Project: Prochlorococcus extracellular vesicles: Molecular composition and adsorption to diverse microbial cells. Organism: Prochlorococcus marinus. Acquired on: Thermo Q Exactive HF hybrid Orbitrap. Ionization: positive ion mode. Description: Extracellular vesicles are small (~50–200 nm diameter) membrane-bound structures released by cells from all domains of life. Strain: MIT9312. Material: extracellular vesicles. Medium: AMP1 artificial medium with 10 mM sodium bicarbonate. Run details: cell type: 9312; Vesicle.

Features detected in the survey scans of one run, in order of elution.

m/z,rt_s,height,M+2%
282.973,838,2.3e5,-
392.915,838,1.8e5,-
626.816,838,9.1e4,-
374.914,838,4.4e4,-
621.784,838,4.1e4,-
103.131,838,4.0e4,-
219.988,838,3.9e4,-
798.692,839,5.0e4,-
475.937,839,5.0e4,-
170.140,841,7.3e4,-
283.974,841,3.9e4,-
120.966,843,5.5e4,-
612.837,843,5.2e4,-
319.989,844,3.8e4,-
213.988,846,1.5e5,-
359.921,846,1.3e5,-
165.064,846,7.2e4,-
231.005,846,6.4e4,-
259.948,846,6.0e4,-
244.024,847,4.5e5,-
379.905,847,1.6e5,-
316.951,847,1.6e5,-
328.982,847,1.4e5,-
311.964,847,1.4e5,-
436.854,847,1.2e5,-
246.021,847,9.3e4,-
218.943,847,9.2e4,-
458.837,847,7.9e4,-
431.890,847,7.7e4,-
260.002,847,7.7e4,-
161.993,847,7.3e4,-
524.936,847,6.2e4,-
316.897,847,6.0e4,-
133.028,847,5.9e4,-
374.941,847,5.7e4,-
183.965,847,5.0e4,-
245.024,847,4.0e4,-
142.938,847,3.9e4,-
409.941,848,1.5e5,-
426.958,848,6.5e4,-
90.055,848,4.8e4,-
256.928,849,6.7e4,-
678.738,849,5.9e4,-
498.868,850,4.1e4,-
293.002,850,3.9e4,-
208.133,851,5.1e4,-
169.097,851,4.3e4,-
142.123,851,3.9e4,-
218.930,852,1.7e5,-
318.904,852,9.6e4,-
776.709,852,6.1e4,-
261.954,852,9.5e4,-
279.983,852,6.4e4,-
92.037,852,4.0e4,-
656.764,854,1.0e5,-
145.108,854,5.4e4,-
490.892,857,9.2e4,-
146.117,857,3.9e4,-
294.938,859,1.7e5,-
605.895,859,1.2e5,-
708.815,859,9.4e4,-
115.059,859,8.8e4,-
588.868,859,7.4e4,-
277.967,860,1.7e5,-
180.159,861,4.0e4,-
241.003,862,3.8e4,-
514.860,863,7.4e4,-
765.206,864,2.1e5,-
667.228,864,1.2e5,-
148.108,864,6.2e4,-
649.218,864,5.3e4,-
84.081,864,4.0e4,-
689.211,865,1.3e5,-
885.152,865,6.7e4,-
666.245,865,4.7e4,-
787.175,865,4.3e4,-
318.994,866,1.7e5,-
112.062,866,6.9e4,-
144.081,866,4.8e4,-
163.978,868,5.8e4,-
88.113,870,9.6e4,-
332.885,871,9.7e4,-
774.723,871,5.7e4,-
158.027,871,4.0e4,-
415.211,871,3.9e4,-
129.070,871,3.8e4,-
303.984,873,6.3e4,-
188.958,873,4.3e4,-
228.207,874,4.5e4,-
221.128,877,6.1e4,-
187.098,877,4.3e4,-
107.061,880,4.1e4,-
339.345,882,6.7e4,-
172.153,882,4.1e4,-
225.196,882,4.0e4,-
234.077,882,3.8e4,-
319.989,883,4.3e4,-
341.965,883,3.8e4,-
115.060,884,5.6e4,-
153.066,884,4.4e4,-
392.287,884,4.1e4,-
377.960,885,1.1e5,-
656.766,886,9.0e4,-
155.129,886,3.8e4,-
150.077,887,4.3e4,-
113.060,888,5.0e4,-
101.035,888,4.0e4,-
380.917,889,1.3e5,-
140.107,890,3.9e4,-
93.022,893,4.1e4,-
381.913,894,1.1e5,-
163.075,895,4.3e4,-
374.915,895,4.2e4,-
100.040,895,4.1e4,-
249.185,897,3.9e4,-
161.993,897,3.9e4,-
126.077,898,6.0e4,-
144.081,898,4.3e4,-
475.937,899,7.2e4,-
139.098,900,2.8e5,-
846.308,900,7.6e4,-
210.112,900,3.9e4,-
234.077,900,3.8e4,-
161.980,901,3.3e5,-
578.794,901,4.4e4,-
104.082,902,4.3e4,-
423.929,903,4.6e4,-
242.000,904,5.8e4,-
84.058,904,3.9e4,-
259.255,905,4.1e4,-
189.062,908,4.2e4,-
104.107,908,4.0e4,-
438.864,909,1.1e5,-
437.868,909,1.0e5,-
338.890,909,5.3e4,-
776.726,909,4.9e4,-
183.143,909,4.1e4,-
142.123,909,4.0e4,-
313.996,909,3.9e4,-
160.133,910,4.7e4,-
670.764,910,4.1e4,-
165.077,912,5.6e4,-
87.069,912,4.6e4,-
261.014,913,7.4e4,-
144.113,914,4.2e4,-
222.012,915,4.7e4,-
313.996,918,4.6e4,-
190.050,919,4.1e4,-
87.069,920,5.6e4,-
245.186,922,4.0e4,-
697.801,924,3.8e4,-
226.022,925,2.1e5,-
319.989,925,4.0e4,-
87.075,926,1.7e5,-
236.995,926,7.9e4,-
115.060,928,5.0e4,-
208.133,928,3.9e4,-
87.069,930,4.9e4,-
94.546,931,1.4e5,-
244.997,931,4.2e4,-
262.044,932,2.4e5,-
139.061,932,4.4e4,-
240.925,933,5.4e4,-
479.878,934,2.6e5,-
421.931,934,2.3e5,-
205.011,934,1.2e5,-
828.765,934,6.7e4,-
449.147,934,5.4e4,-
309.041,936,1.6e5,-
576.786,936,5.5e4,-
367.094,938,4.8e5,-
558.811,938,1.1e5,-
184.996,938,4.8e4,-
133.076,938,3.8e4,-
319.989,939,4.2e4,-
189.113,941,4.3e4,-
84.058,941,4.0e4,-
246.037,944,8.8e4,-
220.033,945,6.0e4,-
437.909,945,3.8e4,-
632.819,946,7.9e4,-
122.097,946,3.9e4,-
121.076,947,8.7e4,-
107.061,947,4.0e4,-
162.103,947,3.9e4,-
162.981,948,5.0e4,-
207.073,948,4.0e4,-
458.849,950,1.8e5,-
247.034,951,6.5e4,-
323.967,951,4.7e4,-
698.745,951,3.8e4,-
478.881,955,2.6e5,-
379.904,955,4.3e4,-
186.160,955,4.3e4,-
452.843,956,1.0e5,-
264.041,956,4.2e4,-
354.336,956,3.9e4,-
697.801,957,4.6e4,-
144.081,960,4.2e4,-
195.032,960,3.9e4,-
181.014,961,7.4e4,-
127.098,964,4.5e5,-
535.831,964,2.0e5,-
158.027,964,4.1e4,-
212.164,965,5.9e4,-
746.763,965,5.0e4,-
480.880,965,4.6e4,-
192.138,966,3.9e4,-
190.050,967,4.3e4,-
423.929,968,4.7e4,-
122.097,968,4.1e4,-
271.282,969,4.8e4,-
206.007,970,6.7e4,-
113.046,970,4.5e4,-
313.143,970,4.0e4,-
165.071,971,4.3e5,-
648.784,971,7.9e4,-
147.088,972,1.1e5,-
146.092,974,4.8e4,-
866.711,974,4.7e4,-
188.093,974,4.1e4,-
172.133,974,3.9e4,-
670.763,975,5.1e4,-
478.822,975,4.6e4,-
142.123,975,4.3e4,-
415.211,975,4.1e4,-
153.066,976,4.1e4,-
115.123,976,4.0e4,-
128.118,977,2.0e5,-
86.084,977,6.0e4,-
153.113,977,4.7e4,-
272.295,977,4.1e4,-
556.812,978,3.0e5,-
676.767,978,9.8e4,-
768.734,978,8.1e4,-
313.996,978,4.7e4,-
195.088,978,4.3e4,-
317.965,978,4.2e4,-
752.753,979,1.8e5,-
164.093,979,8.1e4,-
655.779,979,6.6e4,-
210.058,979,5.8e4,-
180.054,979,3.8e4,-
126.078,982,7.7e4,-
165.077,982,6.1e4,-
176.071,982,4.3e4,-
537.829,982,3.8e4,-
754.754,983,1.0e5,-
93.022,983,4.9e4,-
223.116,984,3.4e5,-
776.727,984,8.0e4,-
519.836,984,5.3e4,-
133.097,984,4.9e4,-
245.186,984,4.2e4,-
156.113,984,4.1e4,-
180.113,984,4.0e4,-
394.352,984,3.8e4,-
142.119,985,6.5e4,-
87.067,985,4.0e4,-
338.342,986,2.3e5,-
775.731,986,7.0e4,-
850.733,986,5.9e4,-
102.075,986,5.9e4,-
538.163,986,4.3e4,-
678.762,986,3.9e4,-
156.138,987,8.7e4,-
730.792,987,7.6e4,-
697.801,987,4.8e4,-
242.223,987,4.7e4,-
536.828,988,2.3e5,-
177.958,988,6.4e4,-
114.055,988,4.5e4,-
812.685,988,4.0e4,-
527.995,988,4.0e4,-
113.060,990,4.9e4,-
177.077,991,4.0e4,-
276.196,992,1.7e5,-
576.787,992,4.6e4,-
210.112,993,3.8e4,-
142.123,993,3.8e4,-
420.332,993,3.8e4,-
353.936,994,5.9e4,-
437.909,995,4.1e4,-
493.858,995,2.3e5,-
550.807,995,1.5e5,-
395.893,995,9.2e4,-
656.775,995,6.9e4,-
874.701,995,5.3e4,-
599.825,997,1.0e5,-
695.804,997,9.0e4,-
753.755,997,7.8e4,-
698.744,997,4.8e4,-
187.126,997,3.8e4,-
422.927,998,2.2e5,-
872.705,999,7.1e4,-
391.094,999,5.7e4,-
711.781,999,5.1e4,-
894.681,999,3.9e4,-
119.082,1000,5.6e5,-
654.782,1000,1.5e5,-
774.731,1000,1.3e5,-
572.789,1000,8.7e4,-
501.860,1000,8.6e4,-
598.828,1000,7.5e4,-
313.143,1000,4.5e4,-
105.074,1000,4.3e4,-
790.707,1003,6.8e4,-
225.196,1003,4.7e4,-
697.802,1003,4.1e4,-
86.084,1004,4.6e4,-
280.984,1004,4.2e4,-
157.108,1005,6.5e4,-
164.930,1005,4.3e4,-
163.123,1005,4.2e4,-
156.113,1005,3.9e4,-
158.027,1006,4.2e4,-
798.707,1006,3.8e4,-
205.108,1006,3.8e4,-
94.547,1007,9.5e4,-
107.061,1007,4.4e4,-
125.082,1008,4.3e5,-
195.088,1008,4.4e4,-
103.132,1008,4.2e4,-
89.035,1008,4.2e4,-
98.097,1008,3.9e4,-
251.991,1009,5.4e4,-
105.074,1009,4.1e4,-
186.961,1010,4.4e4,-
207.073,1010,4.5e4,-
621.806,1010,4.4e4,-
812.685,1010,4.4e4,-
133.076,1010,3.9e4,-
172.153,1010,3.8e4,-
719.771,1010,3.8e4,-
796.711,1011,7.3e4,-
613.804,1011,6.8e4,-
578.794,1011,6.0e4,-
678.760,1011,4.7e4,-
108.056,1012,1.8e5,-
555.857,1012,4.9e4,-
660.822,1012,3.8e4,-
359.139,1012,3.8e4,-
312.040,1013,3.6e5,-
499.862,1013,2.8e5,-
436.907,1013,2.1e5,-
597.827,1013,1.7e5,-
619.808,1013,8.6e4,-
542.875,1013,6.1e4,-
717.774,1013,5.8e4,-
733.752,1013,4.7e4,-
132.077,1013,4.3e4,-
692.735,1013,4.1e4,-
124.076,1013,4.1e4,-
379.904,1013,4.1e4,-
538.163,1013,3.8e4,-
84.045,1014,5.0e4,-
241.155,1014,4.7e4,-
144.081,1014,4.5e4,-
541.877,1015,6.6e4,-
187.098,1015,4.3e4,-
153.102,1017,4.6e4,-
423.929,1018,3.8e4,-
540.876,1019,1.5e5,-
120.102,1019,8.4e4,-
521.845,1019,4.6e4,-
635.785,1019,4.5e4,-
340.963,1020,2.6e5,-
165.064,1020,2.0e5,-
504.900,1020,8.7e4,-
483.926,1020,5.0e4,-
313.143,1020,3.8e4,-
192.138,1020,3.8e4,-
181.052,1022,6.4e4,-
96.081,1022,5.2e4,-
506.898,1022,3.9e4,-
520.877,1023,4.6e4,-
156.113,1024,4.6e4,-
113.046,1024,4.0e4,-
505.901,1026,4.9e4,-
280.984,1027,5.5e4,-
162.103,1027,4.5e4,-
203.970,1028,4.0e4,-
343.005,1028,3.9e4,-
189.062,1029,8.2e4,-
588.869,1029,4.1e4,-
153.033,1030,1.7e5,-
167.061,1032,5.0e4,-
402.926,1032,4.3e4,-
177.077,1032,3.8e4,-
166.071,1033,3.1e5,-
163.075,1033,5.4e4,-
193.065,1033,4.5e4,-
324.963,1033,4.2e4,-
403.959,1034,7.2e4,-
84.012,1034,5.0e4,-
166.082,1034,5.0e4,-
624.846,1034,4.0e4,-
167.154,1034,3.8e4,-
179.054,1035,4.4e5,-
124.044,1035,4.2e5,-
